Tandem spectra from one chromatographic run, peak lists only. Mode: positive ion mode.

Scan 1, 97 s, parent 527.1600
185.0580 0.019
203.0285 0.066
276.2528 0.016
305.2903 0.014
336.2325 0.015
347.1662 0.222
348.1031 0.035
365.0599 0.256
366.0793 0.024
371.2638 0.015
381.1833 0.013
395.2658 0.016
407.1469 0.039
416.3371 0.015
436.1340 0.044
437.1532 0.575
438.0847 0.125
441.2221 0.015
446.3510 0.013
452.2056 0.019
453.9912 0.031
465.1273 0.020
467.0749 0.078
468.4604 0.028
481.2740 0.015
482.1532 0.020
483.1254 0.020
491.1638 0.037
496.1331 0.013
497.2476 0.020
508.2297 0.091
509.1520 1.000
510.1059 0.224
510.7901 0.013
517.5847 0.066
518.3161 0.060

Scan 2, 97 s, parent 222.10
88.0580 0.046
101.9346 0.021
116.0746 0.024
126.0791 0.011
129.8419 0.038
143.9742 0.013
146.1255 0.020
146.8474 0.022
148.0504 0.187
150.0970 0.034
153.0044 0.016
158.0224 0.026
162.1051 0.023
164.0460 0.014
168.0400 0.026
169.0975 0.032
171.0768 0.019
177.0554 0.055
178.0042 0.022
179.1071 0.020
179.8298 0.024
180.9012 0.014
182.9766 0.012
186.1287 0.030
192.0408 0.049
193.0014 0.014
193.8605 0.018
199.7618 0.031
203.1279 0.027
203.9714 1.000
204.9480 0.025
207.1889 0.017
213.0428 0.191

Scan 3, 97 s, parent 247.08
114.0771 0.038
147.8513 0.154
156.9429 0.478
157.8668 0.050
159.0508 0.029
162.7978 0.031
172.0625 0.049
175.1201 0.033
180.9142 0.055
185.1354 0.052
186.0969 0.081
186.9557 0.235
188.2130 0.090
197.0231 0.032
201.0355 0.213
202.0834 0.058
203.1132 0.099
203.9669 0.047
205.1599 0.043
206.1046 0.065
211.1562 0.052
214.9398 0.040
215.7721 0.060
217.0985 0.224
218.1602 0.039
219.0699 0.088
224.9012 0.062
226.0216 0.096
228.2028 0.376
229.0594 1.000
229.9220 0.179
231.0713 0.043
232.0752 0.032
236.9832 0.055
238.1259 0.318
238.7370 0.172

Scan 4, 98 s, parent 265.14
126.9991 0.344
138.0548 0.014
139.0120 1.000
170.9553 0.023
172.1024 0.017
174.8638 0.018
180.9632 0.011
184.2271 0.010
185.0441 0.012
189.1585 0.014
199.1677 0.013
200.9908 0.020
204.9241 0.029
218.9265 0.058
219.9532 0.015
220.7512 0.015
224.0409 0.015
228.9367 0.034
232.9980 0.022
234.9988 0.016
237.2394 0.013
243.1551 0.013
247.0023 0.234
248.1290 0.032
255.8557 0.175
256.7245 0.018

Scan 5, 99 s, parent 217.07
85.8810 0.027
96.9134 0.029
113.0214 0.024
113.8547 0.024
115.9180 0.207
126.0166 0.036
127.0409 0.074
128.0768 0.030
129.0390 0.034
129.9866 0.025
132.9843 0.021
133.8679 0.057
142.0810 0.043
143.0478 0.086
154.9767 0.084
155.9570 0.039
156.9841 0.137
157.9756 0.207
168.0586 0.022
171.0694 0.224
171.9737 0.066
173.0177 0.199
173.9073 0.027
175.0517 0.071
176.0020 0.072
180.0021 0.057
180.8872 0.074
185.0502 0.151
186.0028 0.061
187.0777 0.090
188.2430 0.035
189.0544 0.420
195.9145 0.061
197.9876 0.164
199.1353 1.000
200.0705 0.072

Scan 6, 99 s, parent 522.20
324.9162 0.070
344.0682 0.042
359.0587 0.043
390.3747 0.040
392.1808 0.096
431.4724 0.081
432.8346 0.048
433.8875 0.062
434.9472 0.061
436.9991 0.043
439.8275 0.080
441.2299 0.101
442.7214 0.054
446.7695 0.134
458.0699 0.047
459.0499 0.044
459.9874 0.072
460.6640 0.062
462.6659 0.091
463.4642 0.058
469.3659 0.069
472.1479 0.055
476.0640 0.047
478.3111 0.110
486.1012 0.176
486.9393 0.140
490.0387 0.070
492.7185 0.096
501.2156 0.040
503.2118 0.092
504.1166 1.000
505.0574 0.366
507.7550 0.043
512.5868 0.143
513.1547 0.293
513.6633 0.159

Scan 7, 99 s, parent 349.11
173.1126 0.047
187.1233 0.039
191.0672 0.030
200.1030 0.046
203.0422 0.080
217.0653 0.055
218.0524 0.045
234.1112 0.043
245.1354 0.059
259.1013 0.134
260.1669 0.034
273.1907 0.037
274.9965 0.034
277.1688 0.054
286.9613 0.040
288.2984 0.045
289.1657 0.188
290.1969 0.033
301.3012 0.034
303.0618 0.048
304.1005 0.078
305.0211 0.107
306.0473 0.041
313.1416 0.064
316.7060 0.039
318.0498 0.038
318.8743 0.046
325.9709 0.057
326.7795 0.043
328.0828 0.043
330.1517 0.289
331.0899 1.000
332.1571 0.151
339.1512 0.042
339.8857 0.380
340.7305 0.146

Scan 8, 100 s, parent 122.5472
58.9438 0.021
76.0382 0.015
80.1011 0.048
80.9684 0.073
87.9442 0.128
93.9505 0.065
94.9819 0.086
99.0760 0.048
103.9496 1.000
104.9813 0.141
106.0077 0.095
107.0408 0.022
111.1268 0.031

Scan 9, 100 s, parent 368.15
146.1311 0.025
187.9120 0.037
191.9837 0.055
204.0271 0.081
218.0731 0.026
222.1686 0.035
226.9808 0.026
242.0818 0.024
278.0259 0.045
285.9658 0.079
286.9655 0.026
289.2639 0.028
293.0045 0.051
293.9844 0.026
306.1516 0.049
307.9910 0.036
311.2018 0.037
314.0683 0.068
314.8667 0.028
321.9485 0.066
323.2410 0.051
324.0470 0.068
325.2723 0.052
331.1079 0.032
332.0098 0.197
333.0834 0.030
337.4185 0.049
339.9530 0.048
346.2651 0.051
349.1252 0.132
350.0542 1.000
351.1192 0.290
358.4418 0.069
359.1386 0.227
359.6559 0.090
360.2535 0.029

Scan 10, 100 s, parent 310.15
113.8989 0.013
129.0849 0.033
132.0855 0.020
150.1656 0.097
164.0668 0.015
178.1349 0.033
181.1724 0.029
189.9563 0.013
194.9981 0.014
197.1518 0.016
206.2214 0.027
214.9591 0.017
222.1634 0.023
223.0592 0.016
230.0218 0.020
238.2112 0.025
248.1639 0.059
249.1007 0.022
250.0771 0.038
251.2978 0.031
254.2926 0.013
256.1531 0.017
260.1489 0.026
262.0540 0.016
264.0055 0.034
265.2307 0.036
266.0054 0.036
269.0041 0.016
274.0920 0.107
277.9837 0.104
278.9369 0.048
287.7063 0.048
292.0804 1.000
293.0558 0.101
301.2061 0.081
301.8315 0.020

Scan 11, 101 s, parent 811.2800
280.0002 0.060
306.2021 0.057
322.1261 0.126
357.9482 0.067
432.2523 0.070
463.1981 0.073
477.2488 0.185
485.9800 0.106
511.3135 0.110
554.1805 0.192
603.5604 0.075
607.9420 0.179
620.1993 0.075
653.1854 0.082
657.0945 0.073
665.4136 0.059
682.3175 0.054
705.6716 0.140
721.1273 0.131
725.4081 0.105
733.1493 0.177
738.5248 0.264
745.9511 0.232
766.4134 0.113
767.0942 0.164
768.0919 0.091
774.8644 0.133
775.5236 0.333
777.3156 0.094
788.9019 0.137
792.2914 0.127
793.0396 1.000
793.6504 0.189
794.7026 0.328
801.7902 0.251
802.8694 0.155

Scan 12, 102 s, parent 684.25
370.3426 0.114
392.2479 0.116
410.4323 0.139
462.9208 0.186
480.4463 0.098
493.8653 0.096
512.5053 0.142
513.3240 0.109
520.5596 0.094
531.9104 0.118
539.2028 0.170
552.2682 0.218
560.2007 0.104
569.2315 0.097
587.6384 0.097
588.8511 0.135
595.6621 0.191
603.8304 0.167
605.8159 0.239
610.9518 0.158
612.8117 0.302
617.9825 0.177
622.2891 0.169
623.3071 0.388
638.3037 0.167
639.3177 0.257
648.0029 0.143
653.0236 0.500
659.5591 0.176
665.0951 0.542
665.7043 0.186
666.3560 1.000
667.2643 0.309
671.9495 0.096
674.7469 0.360
675.2789 0.460

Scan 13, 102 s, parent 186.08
79.9096 0.015
87.9890 0.020
97.9754 0.019
100.0803 0.011
108.1120 0.011
108.8638 0.016
109.9449 0.046
114.0869 0.025
116.0946 0.026
126.0303 0.173
126.9275 0.052
127.9884 0.387
129.1468 0.012
135.9447 0.021
138.0517 0.048
139.9581 0.050
142.0200 0.090
143.9714 0.228
148.1722 0.013
150.0396 0.028
153.9961 0.011
155.8581 0.029
158.0456 0.019
168.0216 1.000
169.0758 0.059

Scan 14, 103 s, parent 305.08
158.1303 0.032
172.9971 0.105
184.0551 0.033
200.1759 0.032
203.1835 0.027
209.1920 0.050
212.0525 0.042
215.0291 0.094
224.1996 0.044
225.2458 0.042
230.2726 0.026
232.9597 0.030
238.8094 0.044
242.2664 0.038
242.9709 0.055
244.2153 0.043
245.1674 0.074
246.2427 0.097
247.1656 0.041
251.1287 0.044
253.8126 0.050
255.0711 0.034
255.8364 0.031
258.9748 0.113
260.1135 0.068
261.2094 0.039
268.0862 0.028
269.2378 0.051
273.0609 0.126
276.1348 0.045
277.2192 0.028
286.0933 0.411
287.0307 1.000
288.1253 0.127
296.2755 0.106
297.1258 0.080

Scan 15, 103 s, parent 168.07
94.9995 0.011
98.0970 0.051
107.9236 0.033
109.0275 0.043
110.0393 0.052
111.9841 0.014
122.0464 0.023
123.9698 0.071
125.9324 1.000
126.9089 0.076
135.9328 0.023
137.9108 0.105
138.9711 0.023
139.9688 0.081
149.9415 0.390
151.0398 0.043
159.1188 0.029

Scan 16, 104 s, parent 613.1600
302.2385 0.027
355.1555 0.718
423.1834 0.022
430.4608 0.032
438.2216 0.027
452.1737 0.053
453.9958 0.025
466.0131 0.021
467.2396 0.023
472.2712 0.031
479.0993 0.037
484.1459 1.000
495.3301 0.045
499.2440 0.021
512.7230 0.028
515.3774 0.033
523.8262 0.051
537.7735 0.043
539.8438 0.062
551.2051 0.030
559.3796 0.029
560.6541 0.021
563.7212 0.063
569.1920 0.069
573.2883 0.063
576.9952 0.053
580.0901 0.081
582.2111 0.022
594.1026 0.169
595.0539 0.374
596.1966 0.081
597.2609 0.030
599.7202 0.038
600.8472 0.084
603.8539 0.029
604.7806 0.060

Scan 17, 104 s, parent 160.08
58.0602 0.039
59.0398 0.037
74.0276 0.016
75.9586 0.013
83.9454 0.017
89.8948 0.022
97.8827 0.048
98.8889 0.097
100.0750 0.220
102.0281 0.016
103.9485 0.044
111.8594 0.029
113.9081 0.131
117.0833 0.012
118.0258 0.190
118.9442 0.015
124.0205 0.057
131.9308 0.038
137.0334 0.048
141.9735 1.000
143.1081 0.130
145.1681 0.036

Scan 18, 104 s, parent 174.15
95.8577 0.017
97.9594 0.148
112.0628 0.030
113.9488 0.174
115.9924 0.078
127.9933 0.027
131.8856 0.043
132.9487 0.037
138.1429 0.036
141.9951 0.015
145.9409 0.019
155.9966 1.000
157.0936 0.026

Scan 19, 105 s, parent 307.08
129.9759 0.512
131.1080 0.048
146.1478 0.043
176.9449 0.086
177.9673 0.062
201.0148 0.046
217.1121 0.045
220.1969 0.053
226.1299 0.043
227.0076 0.037
229.1374 0.042
231.0311 0.046
240.9384 0.050
244.0922 0.225
245.2774 0.057
246.1722 0.045
247.1380 0.074
248.1051 0.093
257.1638 0.042
261.0708 0.108
262.1114 0.143
263.0842 0.239
264.1105 0.057
270.2123 0.057
271.0452 0.153
272.0251 0.185
275.0640 0.084
276.1266 0.098
277.0146 0.039
278.0906 0.058
279.0824 0.057
288.1991 0.353
289.0761 1.000
290.1271 0.247
298.1592 0.167
298.7341 0.667

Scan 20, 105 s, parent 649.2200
325.1242 0.087
421.1085 0.065
458.0999 0.047
486.8952 0.068
502.9235 0.055
516.2206 0.192
517.3392 0.080
522.3155 0.062
533.1575 0.078
535.6888 0.065
544.3297 0.056
548.5823 0.047
549.5198 0.074
550.8600 0.098
567.1447 0.059
569.6457 0.072
572.3880 0.065
574.1682 0.048
587.3350 0.053
588.1569 0.049
589.3033 0.130
595.5303 0.054
596.3079 0.049
601.4029 0.047
604.3433 0.055
605.1301 0.090
605.6653 0.074
608.8202 0.053
612.0784 0.053
626.0149 0.055
626.7886 0.153
630.3653 0.177
631.1880 1.000
632.1085 0.385
637.3994 0.046
640.3986 0.050

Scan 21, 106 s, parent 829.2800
359.0787 0.477
436.7338 0.492
467.8421 0.214
495.4187 0.337
527.9568 0.572
553.5370 0.274
620.3674 0.496
623.2990 0.516
626.3184 0.342
638.0840 0.249
639.0142 0.363
642.6195 0.238
679.5792 0.393
709.4487 0.733
713.2225 0.631
729.7477 0.346
732.9204 0.390
747.1199 0.249
753.6089 0.806
773.5386 0.220
775.2996 1.000
780.0409 0.845
785.1276 0.743
788.5056 0.285
792.6602 0.331
793.3951 0.563
794.1126 0.215
795.4018 0.331
798.8110 0.417
799.3984 0.452
802.0863 0.972
810.8687 0.202
811.3948 0.469
812.0127 0.266
815.9251 0.407
819.9924 0.459

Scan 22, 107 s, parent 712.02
331.4052 0.067
334.1567 0.059
477.3370 0.074
490.3105 0.060
515.7672 0.110
521.3987 0.126
541.8433 0.077
550.0991 0.066
561.9679 0.061
562.9617 0.076
564.2999 0.073
574.6456 0.062
595.4598 0.064
597.2123 0.138
614.0281 0.070
621.0839 0.062
629.9217 0.059
631.9832 0.063
637.2032 0.108
649.3152 0.152
650.1302 0.141
654.3900 0.078
658.3301 0.062
663.5900 0.078
667.3371 0.175
668.2717 0.100
670.6786 0.084
672.3137 0.220
674.9310 0.134
676.0549 0.186
681.3547 0.059
693.2101 0.668
694.1487 1.000
695.3309 0.268
701.1777 0.096
702.1216 0.232

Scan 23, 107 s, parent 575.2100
346.2710 0.061
383.4640 0.071
396.1013 0.077
430.8084 0.072
445.2036 0.051
450.8556 0.077
469.5675 0.053
476.9901 0.051
484.5684 0.076
492.5150 0.080
498.8025 0.062
500.0535 0.055
513.3364 0.094
514.2244 0.095
515.3240 0.112
517.2467 0.074
529.0809 0.096
530.2185 0.052
531.2148 0.251
532.4438 0.089
533.0712 0.049
534.4047 0.068
539.2619 0.136
541.7777 0.058
547.2971 0.060
551.9460 0.085
554.2919 0.058
555.7891 0.083
556.3081 0.153
557.2307 1.000
558.1791 0.176
559.2191 0.052
562.8744 0.074
565.0311 0.107
565.6205 0.226
566.2438 0.135

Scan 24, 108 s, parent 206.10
102.0270 0.026
113.0483 0.024
116.0760 0.047
118.1178 0.024
124.0123 0.010
132.0410 0.022
145.0850 0.011
146.1286 0.037
148.0487 0.012
150.0494 0.018
160.0598 0.107
161.1131 0.012
161.8923 0.030
163.0158 0.023
164.1550 0.060
165.0815 0.030
170.0480 0.037
174.8868 0.015
178.1087 0.089
188.0538 1.000
189.0177 0.048
192.0661 0.018

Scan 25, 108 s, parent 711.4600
299.9890 0.078
319.2021 0.061
320.8632 0.059
390.4392 0.100
444.2373 0.057
465.1776 0.121
481.4182 0.083
494.2144 0.095
495.2843 0.077
532.9077 0.084
534.9728 0.064
551.1461 0.056
555.5544 0.093
567.5704 0.054
572.2737 0.117
578.6837 0.070
589.8328 0.059
609.4014 0.117
612.8838 0.521
620.2528 0.059
623.6273 0.110
639.3148 0.119
649.1586 0.062
657.0411 0.060
657.8345 0.168
665.0084 0.065
666.2509 0.128
667.3544 0.209
671.3501 0.111
675.1236 0.163
684.6444 0.113
689.4213 0.089
693.1284 1.000
694.3022 0.342
701.8270 0.112
703.0425 0.079

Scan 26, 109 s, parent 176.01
59.9187 0.069
67.9396 0.016
70.9920 0.025
72.0002 0.028
84.9353 0.072
85.9675 0.028
87.9728 0.071
98.0728 0.034
98.9390 0.102
99.9636 0.245
100.9218 0.026
102.0962 0.047
107.9978 0.015
112.0374 0.045
113.0373 0.015
115.0476 0.060
115.9933 0.226
116.8909 0.131
118.0065 0.049
129.8583 0.146
131.0896 0.019
131.9420 0.071
133.1446 0.035
134.0254 0.088
134.9139 0.107
139.1371 0.036
140.1128 0.058
144.0600 0.408
144.9975 0.018
146.1835 0.027
147.9243 0.102
156.0587 0.039
157.0517 0.967
158.0102 1.000
159.0381 0.070
166.9230 0.045

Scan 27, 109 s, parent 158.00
85.9292 0.011
88.0220 0.024
95.9568 0.010
98.0605 0.037
98.8951 0.044
101.9457 0.260
106.8509 0.218
111.9074 0.027
113.9448 0.040
116.0459 0.049
116.8625 1.000
126.0950 0.012
127.1304 0.011
130.0883 0.016
139.1043 0.014
140.0180 0.138
141.1201 0.024

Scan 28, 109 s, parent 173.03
89.0133 0.015
98.8736 0.053
112.1529 0.012
113.1178 0.016
113.8566 0.016
115.9559 0.039
127.0729 0.047
130.1157 0.081
130.9981 0.035
131.9088 1.000
134.1548 0.010
136.9313 0.015
140.9366 0.025
144.9969 0.025
149.8939 0.030
153.9913 0.039
154.9441 0.215
155.9862 0.012
158.0497 0.016

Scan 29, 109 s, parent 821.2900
300.1341 0.123
377.1306 0.114
434.0065 0.201
544.1238 0.293
588.2134 0.207
593.7024 0.196
622.1946 0.755
631.5526 0.139
634.0782 0.382
645.1724 0.362
661.2500 0.078
667.7500 0.041
681.8679 0.211
688.7500 0.086
691.9504 0.310
732.7145 0.096
734.3054 0.103
743.3638 0.102
750.6180 0.161
752.3539 0.443
753.1834 0.433
759.2739 0.139
761.8403 0.274
767.4614 0.190
768.0809 0.452
769.7786 0.136
777.3297 0.421
779.7500 0.045
784.7916 0.270
789.2715 0.137
803.5454 1.000
804.1938 0.216

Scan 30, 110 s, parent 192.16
59.8935 0.012
97.8545 0.011
116.1204 0.036
118.9302 0.104
134.0405 0.018
146.0678 0.055
146.8777 0.013
150.8266 0.018
156.1561 0.129
164.0772 0.030
174.0777 1.000
175.0883 0.022
177.0947 0.011

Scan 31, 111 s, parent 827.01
280.1093 0.134
328.1667 0.031
356.3333 0.051
459.3928 0.223
467.1730 0.165
517.1178 0.178
548.5074 0.272
567.3674 0.260
577.8956 0.557
614.1738 0.247
646.1760 0.175
648.7839 0.280
650.2867 0.200
674.0254 0.105
680.0396 0.606
690.1953 0.093
695.1799 0.480
712.1987 0.216
720.4540 0.188
723.1667 0.035
739.5571 0.401
792.2975 0.412
808.1356 0.544
808.9833 1.000
809.6517 0.503
817.1791 0.525

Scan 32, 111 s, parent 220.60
82.9918 0.024
87.0678 0.123
112.9453 0.074
122.9381 0.029
133.9664 0.027
135.1290 0.047
136.0034 0.051
138.1817 0.029
141.9441 0.033
144.9360 0.038
146.0984 0.058
149.0236 0.026
150.1243 0.029
156.0863 0.055
156.9186 0.035
160.0648 0.122
160.9044 0.047
162.1245 0.046
163.0496 0.040
164.0169 0.066
165.0849 0.025
174.0699 0.086
174.9614 0.103
175.9591 0.136
177.0807 0.053
177.9669 0.144
179.0060 0.240
187.1930 0.065
188.0588 0.055
189.1183 0.047
191.9362 0.215
193.0435 0.169
201.9907 1.000
203.0125 0.412
203.9790 0.109
211.0521 0.033

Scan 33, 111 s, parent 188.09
85.9413 0.020
98.0765 0.046
100.0419 0.042
110.0156 0.085
111.0008 0.082
112.0571 0.021
114.0317 0.052
116.0724 0.031
121.9351 0.023
125.9893 0.307
126.9233 0.011
127.9235 0.511
128.9863 0.114
129.9378 0.036
131.8490 0.019
138.0178 0.070
140.0995 0.013
141.0733 0.021
142.0028 0.212
142.9829 0.035
143.9355 0.025
145.0044 0.049
146.0180 0.164
146.8865 0.047
152.0732 0.050
155.8002 0.052
160.0568 0.049
161.8091 0.014
164.8921 0.028
169.9669 1.000
171.0563 0.081
172.9798 0.040

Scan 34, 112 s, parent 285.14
125.8746 0.029
130.1149 0.024
139.9506 0.027
149.0611 0.022
170.1348 0.043
173.0491 0.022
177.0789 0.035
184.1572 0.029
197.0862 0.083
199.1527 0.040
206.0755 0.056
206.9690 0.042
207.9887 0.023
214.1284 0.045
217.0123 0.023
222.8912 0.036
223.9593 0.045
225.1981 0.169
226.1113 0.126
227.0926 0.038
229.2213 0.057
232.0775 0.035
239.1602 0.519
240.1528 0.026
240.8051 0.027
249.1842 0.156
250.1719 0.048
252.0551 0.198
253.1111 0.078
255.0162 0.024
257.1045 0.028
266.0352 0.023
267.0277 0.648
268.0637 0.078
270.0681 1.000
276.1719 0.059

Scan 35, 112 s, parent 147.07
83.0278 0.012
84.1120 0.021
84.8729 0.012
87.0421 0.154
88.0469 0.015
88.9529 0.019
100.0297 0.026
101.0436 0.081
101.8715 0.017
104.8512 0.055
105.9014 0.175
110.9845 0.068
115.1415 0.228
118.0274 0.021
119.1334 0.052
120.0401 0.012
127.1465 0.038
128.9745 1.000
130.1231 0.170
130.8592 0.018

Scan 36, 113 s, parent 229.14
69.9996 0.039
86.0573 0.015
97.9134 0.011
114.0548 0.020
124.1550 0.054
127.0825 0.017
128.8637 0.140
141.9027 0.253
142.8756 0.014
146.8540 0.119
167.0259 0.034
169.0325 0.024
170.0080 0.104
173.1471 0.032
175.1090 0.011
179.1495 0.014
183.1409 0.072
185.0814 0.026
186.0820 0.012
186.8648 0.027
187.8364 0.030
193.1258 0.063
197.2496 0.015
198.9539 0.017
201.1121 0.060
201.8926 0.028
210.9574 1.000
211.8538 0.084
219.8799 0.026

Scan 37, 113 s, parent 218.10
87.9477 0.058
90.0252 0.021
97.0529 0.022
98.0381 0.030
108.0802 0.016
111.9607 0.027
113.9192 0.029
116.9566 0.045
127.0738 0.093
128.1295 0.030
129.9375 0.714
136.0750 0.020
137.8832 0.120
141.0126 0.025
142.0292 0.022
145.1036 0.024
149.9366 0.015
153.9885 0.042
158.0918 0.118
158.9826 0.105
161.0085 0.020
161.8548 0.028
167.9483 0.445
171.1667 0.025
172.0233 0.115
173.1660 0.052
174.0250 0.080
176.0518 0.232
176.9447 0.071
182.0377 0.261
183.9970 0.016
185.9697 0.284
190.0694 0.127
199.1829 0.063
200.0626 1.000
202.1053 0.018

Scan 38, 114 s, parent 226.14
83.8867 0.025
100.0358 0.021
108.8655 0.030
109.9958 0.016
112.0882 0.025
116.1404 0.016
119.0970 0.019
126.0732 0.059
127.1592 0.016
129.0639 0.026
140.0458 0.029
141.0792 0.020
145.0762 0.017
147.0160 0.014
148.0549 0.036
150.1425 0.045
152.0912 0.034
153.8251 0.023
164.0589 0.049
166.1400 0.272
167.1413 0.044
167.9700 0.039
169.0775 0.059
172.0962 0.015
179.9167 0.136
181.9740 0.081
182.9801 0.015
184.1380 0.045
184.9441 0.106
190.0950 0.155
194.0132 0.054
195.1276 0.026
198.1956 0.122
208.0295 1.000
209.0495 0.798
210.9579 0.020

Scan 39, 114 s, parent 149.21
94.1098 0.052
101.0000 0.016
102.9712 0.117
105.8726 0.028
106.9923 0.199
108.1342 0.347
113.0726 0.063
117.1031 0.150
121.0346 0.432
122.1179 0.051
130.9203 1.000
138.9440 0.036

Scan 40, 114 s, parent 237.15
80.9145 0.013
121.0749 0.012
122.0203 0.029
123.1214 0.016
131.1157 0.015
138.0459 0.030
146.8873 0.029
149.0034 0.032
153.1653 0.021
160.9752 0.039
162.9902 0.038
165.0107 0.054
167.0922 0.023
169.1704 0.018
170.1469 0.014
172.8682 0.036
175.1480 0.026
176.1824 0.066
177.0516 0.139
178.1141 0.082
180.0947 0.083
186.0725 0.013
191.1065 0.215
191.8652 0.098
193.0667 0.109
194.1976 0.015
195.0901 0.158
196.2182 0.017
201.0428 0.092
202.0769 0.043
205.0169 0.015
209.1951 0.219
218.0709 0.014
219.0221 1.000
220.0358 0.072
222.1597 0.061

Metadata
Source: Spheciospongia vesparium
Mass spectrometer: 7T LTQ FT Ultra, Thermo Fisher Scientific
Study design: Dissolved organic matter in reef seawater was profiled to test how sponge metabolism changes its composition. Seawater entering (inhalant) and exiting (exhalent) two Caribbean sponge species was compared with off reef seawater.
Sample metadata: method: reverse phase LC, positive ESI, FT-ICR; setting: near-shore hard bottom reef; treatment: exhalent seawater; material: seawater dissolved organic matter extract
Project: MetaboLights MTBLS281 - GNPS Sponge exhalent seawater contains a unique chemical profile of dissolved organic matter
